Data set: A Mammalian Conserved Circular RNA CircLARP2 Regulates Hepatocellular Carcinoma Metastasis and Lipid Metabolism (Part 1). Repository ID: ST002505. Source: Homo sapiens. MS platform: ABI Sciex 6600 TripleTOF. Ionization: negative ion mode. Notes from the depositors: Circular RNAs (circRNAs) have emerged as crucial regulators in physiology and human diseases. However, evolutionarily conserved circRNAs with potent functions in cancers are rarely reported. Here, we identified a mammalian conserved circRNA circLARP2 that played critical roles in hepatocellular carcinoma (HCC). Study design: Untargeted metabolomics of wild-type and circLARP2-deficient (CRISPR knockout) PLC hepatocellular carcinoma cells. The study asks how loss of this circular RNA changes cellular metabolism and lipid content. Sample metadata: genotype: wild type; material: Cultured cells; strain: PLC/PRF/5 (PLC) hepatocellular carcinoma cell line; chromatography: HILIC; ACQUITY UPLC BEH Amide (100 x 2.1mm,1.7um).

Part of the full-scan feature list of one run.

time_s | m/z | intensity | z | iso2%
667 | 596.5289 | 1.6e5 | - | -
667 | 1630.1870 | 1.4e5 | - | -
668 | 1508.1671 | 8.6e5 | 1 | -
668 | 1558.1848 | 8.1e5 | 1 | -
668 | 704.5269 | 7.7e5 | 1 | -
668 | 1588.1978 | 5.7e5 | 1 | -
668 | 886.5827 | 4.8e5 | 1 | -
668 | 1379.8461 | 4.2e5 | 1 | -
668 | 882.5862 | 3.4e5 | - | -
668 | 803.6048 | 1.9e5 | - | -
668 | 1282.0694 | 1.2e5 | - | -
669 | 538.5226 | 1.0e6 | - | -
669 | 1593.1984 | 2.2e5 | - | -
669 | 746.5169 | 1.9e5 | - | -
670 | 1548.1476 | 7.5e5 | 1 | -
670 | 1544.1517 | 7.3e5 | 1 | 60
670 | 1550.0931 | 6.5e5 | 1 | 57
670 | 1584.1982 | 4.7e5 | 1 | -
670 | 1574.1671 | 3.6e5 | 1 | 100
670 | 1314.0744 | 2.1e5 | - | -
671 | 841.6516 | 1.1e6 | 1 | -
671 | 784.5896 | 1.0e6 | 1 | 15
671 | 1494.1338 | 8.8e5 | 1 | 80
671 | 892.6469 | 7.0e5 | 1 | -
671 | 1489.1459 | 6.7e5 | - | -
671 | 1590.2121 | 5.6e5 | - | -
671 | 832.5704 | 4.0e5 | 1 | -
671 | 1227.7450 | 2.9e5 | - | -
671 | 1484.1653 | 2.7e5 | 1 | -
671 | 883.5908 | 2.3e5 | - | -
671 | 217.8025 | 2.0e5 | - | -
671 | 1464.1310 | 1.9e5 | - | -
672 | 1510.1851 | 1.2e6 | 1 | 43
672 | 1565.2021 | 8.0e5 | 1 | -
672 | 912.5991 | 3.1e5 | - | -
672 | 1592.2167 | 3.1e5 | - | -
672 | 852.6159 | 2.5e5 | - | -
672 | 904.5059 | 2.4e5 | - | -
673 | 1498.1517 | 2.7e5 | 1 | -
674 | 1560.2005 | 9.4e5 | 1 | -
674 | 1525.1659 | 2.0e5 | - | -
675 | 1470.1334 | 6.8e5 | 1 | -
675 | 790.2087 | 5.9e5 | - | -
675 | 1591.2174 | 5.2e5 | - | -
675 | 1578.1803 | 2.6e5 | - | -
675 | 1603.2095 | 1.9e5 | - | -
675 | 793.5219 | 1.7e5 | - | -
676 | 1497.1476 | 5.6e5 | - | -
676 | 249.9786 | 1.2e5 | - | -
677 | 1604.1884 | 5.2e5 | 1 | 47
677 | 920.5584 | 4.1e5 | 1 | -
677 | 808.5891 | 1.3e5 | - | -
678 | 1523.1671 | 9.2e5 | 1 | -
678 | 915.6008 | 4.1e5 | 1 | -
678 | 926.5772 | 4.0e5 | 1 | -
678 | 1476.1421 | 2.1e5 | 1 | -
678 | 929.6182 | 1.7e5 | - | -
678 | 1557.1303 | 1.4e5 | - | -
678 | 760.5157 | 9.9e4 | - | -
679 | 828.6172 | 3.7e5 | 1 | -
679 | 1586.2184 | 3.6e5 | 1 | -
679 | 1630.2030 | 2.9e5 | 1 | -
679 | 1552.1880 | 1.7e5 | 1 | -
680 | 1024.6653 | 5.3e5 | 1 | 21
680 | 844.5507 | 4.8e5 | 1 | -
680 | 550.5230 | 4.4e5 | 1 | -
680 | 1548.1800 | 4.0e5 | 1 | 88
680 | 1104.7455 | 2.4e5 | - | -
680 | 946.5751 | 2.0e5 | - | -
680 | 874.5638 | 1.7e5 | - | -
680 | 781.5990 | 1.5e5 | - | -
680 | 848.5544 | 1.4e5 | - | -
681 | 713.5352 | 5.9e5 | - | -
681 | 903.6002 | 3.7e5 | 1 | -
681 | 1612.2307 | 2.0e5 | 1 | -
681 | 908.6006 | 1.9e5 | - | -
681 | 578.5178 | 1.6e5 | - | -
681 | 1079.7347 | 1.6e5 | - | -
681 | 879.6360 | 1.3e5 | - | -
681 | 817.0579 | 1.3e5 | - | -
681 | 893.6502 | 1.2e5 | - | -
681 | 325.1854 | 9.6e4 | - | -
682 | 1124.7362 | 1.2e6 | 1 | 25
682 | 884.6012 | 1.2e6 | 1 | 13
682 | 704.5265 | 4.9e5 | 1 | -
682 | 716.5631 | 3.5e5 | 1 | -
682 | 876.6174 | 2.5e5 | - | -
682 | 872.5678 | 1.8e5 | - | -
682 | 888.6265 | 1.6e5 | - | -
682 | 870.5719 | 1.4e5 | - | -
682 | 988.5434 | 1.4e5 | - | -
682 | 1574.1890 | 1.3e5 | - | -
682 | 242.9439 | 1.1e5 | - | -
682 | 217.7998 | 9.3e4 | - | -
683 | 584.5282 | 1.1e6 | 1 | 9
683 | 959.5302 | 8.2e5 | 2 | -
683 | 1466.9142 | 7.0e5 | 1 | 42
683 | 828.5770 | 3.9e5 | 1 | -
683 | 1217.7928 | 1.8e5 | 1 | -
683 | 865.5818 | 1.6e5 | - | -
683 | 952.5893 | 1.5e5 | - | -
683 | 854.6327 | 1.4e5 | - | -
683 | 810.6062 | 1.1e5 | - | -
684 | 891.5994 | 7.7e5 | 1 | 19
684 | 742.5046 | 7.4e5 | 1 | -
684 | 762.5437 | 4.8e5 | 1 | -
684 | 860.5459 | 4.7e5 | 1 | -
684 | 538.5228 | 3.3e5 | 1 | -
684 | 1420.1167 | 3.1e5 | 1 | -
684 | 1078.7308 | 1.4e5 | - | -
684 | 203.0601 | 1.1e5 | - | -
684 | 1191.7795 | 1.1e5 | - | -
685 | 1472.1503 | 6.5e5 | 1 | 59
685 | 932.6422 | 5.9e5 | 1 | -
685 | 836.5457 | 5.3e5 | 1 | 18
685 | 826.6009 | 5.2e5 | 1 | -
685 | 231.9322 | 4.3e5 | - | -
685 | 1540.1562 | 2.3e5 | - | -
685 | 891.6842 | 1.5e5 | 1 | -
686 | 1446.1328 | 1.2e6 | 1 | 44
686 | 906.6277 | 6.1e5 | 1 | -
686 | 1376.0539 | 5.1e5 | 1 | 36
686 | 836.5068 | 4.7e5 | 1 | -
686 | 1444.0937 | 2.6e5 | 1 | -
686 | 1130.7625 | 2.5e5 | 1 | -
686 | 1494.0964 | 2.5e5 | 1 | -
686 | 784.4928 | 2.2e5 | - | -
686 | 898.4776 | 1.8e5 | - | -
687 | 830.4914 | 1.0e6 | 1 | -
687 | 1470.0980 | 7.5e5 | 1 | -
687 | 798.5314 | 5.1e5 | - | -
687 | 1440.8988 | 2.9e5 | 1 | -
687 | 1263.8355 | 2.2e5 | 1 | -
687 | 255.2336 | 1.8e5 | - | -
687 | 301.9316 | 1.0e5 | - | -
688 | 1424.0520 | 7.7e5 | 1 | 59
688 | 1512.1424 | 3.1e5 | 1 | -
688 | 797.5934 | 1.7e5 | - | -
688 | 418.2743 | 1.5e5 | - | -
689 | 700.8674 | 1.2e6 | 1 | -
689 | 890.6343 | 3.9e5 | 1 | -
689 | 852.6146 | 2.2e5 | - | -
689 | 814.5132 | 2.1e5 | - | -
690 | 281.2497 | 8.3e5 | 1 | -
690 | 1482.1005 | 3.7e5 | 1 | 78
690 | 1509.1185 | 2.4e5 | - | -
690 | 799.5334 | 2.3e5 | - | -
690 | 824.5450 | 2.2e5 | - | -
690 | 743.5809 | 1.7e5 | - | -
690 | 622.5439 | 1.7e5 | - | -
691 | 1458.0987 | 6.9e5 | 1 | 53
691 | 878.6321 | 3.4e5 | 1 | -
691 | 436.2846 | 2.4e5 | - | -
691 | 750.9327 | 2.4e5 | - | -
691 | 1367.8458 | 2.3e5 | - | -
691 | 1486.1273 | 1.8e5 | - | -
691 | 785.4990 | 9.9e4 | - | -
692 | 700.2015 | 7.9e5 | 1 | -
692 | 1502.0959 | 5.5e5 | 1 | -
692 | 789.5550 | 5.1e5 | - | -
692 | 1478.9169 | 4.0e5 | 1 | 50
692 | 750.1774 | 2.3e5 | - | -
692 | 217.7988 | 1.8e5 | - | -
692 | 233.1552 | 1.7e5 | - | -
692 | 265.1488 | 1.5e5 | - | -
693 | 844.5502 | 6.2e5 | 1 | -
693 | 934.6582 | 3.6e5 | - | -
693 | 1528.1145 | 3.2e5 | 1 | -
693 | 726.2005 | 3.0e5 | - | -
693 | 1474.0653 | 2.8e5 | 1 | -
693 | 1461.1396 | 2.1e5 | - | -
693 | 731.5803 | 2.0e5 | - | -
693 | 1499.1682 | 1.7e5 | - | -
694 | 908.6427 | 1.0e6 | 1 | 22
694 | 1450.0663 | 4.2e5 | 1 | -
694 | 718.5789 | 3.1e5 | 1 | -
694 | 1368.8489 | 2.1e5 | - | -
695 | 738.5479 | 1.1e6 | 1 | -
695 | 676.5309 | 9.3e5 | 1 | -
695 | 864.6156 | 9.0e5 | 1 | -
695 | 856.5050 | 4.4e5 | 1 | -
695 | 843.6334 | 3.5e5 | - | -
695 | 862.5232 | 2.4e5 | - | -
696 | 1488.1407 | 1.1e6 | 1 | 55
696 | 704.5493 | 7.1e5 | 1 | -
696 | 1485.1804 | 3.9e5 | 1 | -
696 | 1538.1570 | 3.9e5 | 1 | -
696 | 1462.1279 | 3.3e5 | 1 | -
696 | 935.6615 | 2.4e5 | - | -
696 | 943.6308 | 2.0e5 | - | -
696 | 1557.1414 | 1.9e5 | - | -
696 | 840.5751 | 1.2e5 | - | -
696 | 236.1061 | 9.3e4 | - | -
697 | 1514.1559 | 1.2e6 | 1 | 62
697 | 897.6380 | 6.3e5 | 1 | -
697 | 942.6923 | 4.7e5 | 1 | -
697 | 874.5826 | 4.2e5 | 1 | -
697 | 1511.1923 | 3.0e5 | 1 | -
697 | 1564.1769 | 2.4e5 | 1 | 88
697 | 1582.1463 | 2.2e5 | 1 | -
